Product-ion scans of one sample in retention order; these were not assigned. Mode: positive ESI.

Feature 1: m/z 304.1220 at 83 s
69.034	5
157.024	5
180.104	12
194.119	13
210.114	12
238.092	6
286.110	16
287.117	5
304.121	100

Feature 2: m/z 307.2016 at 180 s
120.081	12
146.058	7
229.062	3
259.088	12
263.070	14
264.076	4
278.095	5
281.078	6
305.043	3
305.092	100

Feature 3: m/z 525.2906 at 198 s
281.133	8
283.119	21
283.150	8
299.111	6
301.130	13
317.127	15
319.139	17
507.265	14
509.281	9
525.287	100

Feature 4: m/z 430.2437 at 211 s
99.044	5
102.091	7
115.039	7
123.118	17
159.065	39
216.123	100
217.127	10
242.137	6
305.126	8
430.245	8

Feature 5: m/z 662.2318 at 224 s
249.091	4
253.087	3
267.102	20
268.105	4
285.112	3
295.097	100
296.101	20
297.103	3
313.107	12
314.111	2

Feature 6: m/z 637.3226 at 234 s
245.128	12
287.139	90
288.142	17
303.134	18
305.149	100
306.151	15
333.062	12
343.165	20
344.174	43
637.321	17

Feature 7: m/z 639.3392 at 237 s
287.139	21
288.143	30
305.151	24
306.153	29
333.063	62
345.182	75
470.266	80
471.268	37
514.255	67
639.338	100

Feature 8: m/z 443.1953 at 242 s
203.061	4
223.064	16
241.075	54
242.080	5
259.085	94
260.090	12
277.096	100
278.099	12
295.104	10
443.195	10

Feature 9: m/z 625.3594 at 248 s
344.174	3
393.970	3
468.251	8
475.993	4
477.990	5
540.007	14
558.018	4
593.332	5
622.029	100
623.032	25

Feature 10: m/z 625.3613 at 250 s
393.970	3
468.249	6
475.995	2
477.991	5
540.007	12
541.012	3
558.019	3
593.334	4
622.029	100
623.033	22

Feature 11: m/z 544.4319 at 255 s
137.058	6
142.122	5
167.071	5
209.079	8
244.239	5
508.413	10
526.423	12
527.431	6
541.293	5
544.433	100

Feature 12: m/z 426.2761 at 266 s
122.096	6
123.042	7
272.153	7
300.184	14
301.191	100
302.196	14
303.179	5
393.311	15
411.322	15
426.275	42

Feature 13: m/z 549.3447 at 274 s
227.152	2
285.161	2
299.176	43
300.183	100
301.188	20
302.189	2
424.260	10
425.268	19
426.270	5
549.345	29

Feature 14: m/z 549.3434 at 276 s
197.076	4
237.109	3
299.176	40
300.183	100
301.189	28
424.263	15
425.268	13
426.274	16
427.280	6
549.344	34

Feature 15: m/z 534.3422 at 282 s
123.043	3
137.058	3
139.009	3
175.111	4
197.082	3
351.179	3
404.284	6
488.282	3
488.341	15
534.343	100

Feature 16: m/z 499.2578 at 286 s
123.040	9
181.082	12
237.109	13
269.106	39
270.110	8
287.116	86
305.128	100
306.131	19
323.140	12
499.254	11

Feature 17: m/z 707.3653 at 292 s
290.102	17
397.180	6
421.179	5
439.187	20
457.199	19
522.254	4
564.265	9
582.284	45
583.281	19
707.366	100

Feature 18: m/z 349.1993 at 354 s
107.085	4
139.008	4
157.023	5
235.097	5
293.133	7
294.134	7
349.199	100

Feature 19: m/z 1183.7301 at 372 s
129.104	3
183.152	2
224.204	2
542.312	3
601.379	4
602.309	2
602.362	3
730.426	2
1166.725	2
1183.733	100

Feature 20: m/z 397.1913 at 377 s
123.041	71
193.083	67
209.082	100
211.090	58
237.115	91
267.116	80

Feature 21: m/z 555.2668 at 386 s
123.041	8
181.086	11
223.091	8
237.112	7
255.120	8
267.117	7
325.161	9
508.206	6
553.290	6
555.261	100

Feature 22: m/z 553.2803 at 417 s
123.044	10
193.084	8
209.078	12
297.135	6
307.155	6
481.293	9
522.223	14
551.268	59
551.355	34
553.282	100

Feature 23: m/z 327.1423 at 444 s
77.006	10
111.081	11
121.063	11
123.119	10
133.100	10
135.083	9
161.137	8
183.070	10
186.222	100
187.227	18

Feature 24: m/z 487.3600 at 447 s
123.042	5
133.100	14
137.059	6
181.083	10
195.097	5
197.075	5
209.082	6
219.101	4
251.131	4
487.360	100

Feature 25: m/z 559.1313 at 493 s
123.041	18
181.084	21
183.067	8
195.102	9
209.082	14
237.110	13
251.130	8
255.117	9
557.295	7
559.131	100

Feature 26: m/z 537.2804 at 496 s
237.111	5
355.071	6
437.275	6
449.224	4
507.280	3
508.251	3
509.286	9
510.302	5
535.269	53
537.287	100

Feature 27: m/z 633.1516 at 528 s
123.042	7
181.085	8
193.083	6
197.079	5
209.079	6
267.119	5
325.167	6
329.159	7
357.065	5
633.148	100

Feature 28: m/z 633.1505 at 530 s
123.043	7
137.056	8
181.085	6
255.117	8
271.114	7
295.151	7
311.146	8
329.159	13
631.333	8
633.150	100

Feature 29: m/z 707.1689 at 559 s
123.041	6
181.087	4
195.098	3
197.083	4
237.108	5
255.116	4
329.155	4
369.192	4
705.387	3
707.170	100

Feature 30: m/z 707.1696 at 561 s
123.042	11
137.058	13
181.084	11
237.112	12
255.118	11
295.154	11
311.145	10
329.152	16
399.202	12
707.169	100

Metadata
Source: Ceratotherium simum simum
Instrument: maXis
Study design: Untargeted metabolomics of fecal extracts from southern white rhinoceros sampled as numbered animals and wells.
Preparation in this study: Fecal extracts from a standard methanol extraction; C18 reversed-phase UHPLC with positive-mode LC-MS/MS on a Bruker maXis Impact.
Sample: method: C18 RP-UHPLC, positive mode, Bruker maXis Impact; extract: methanol; material: feces
Title: SD Zoo - TheWilds - Maxis
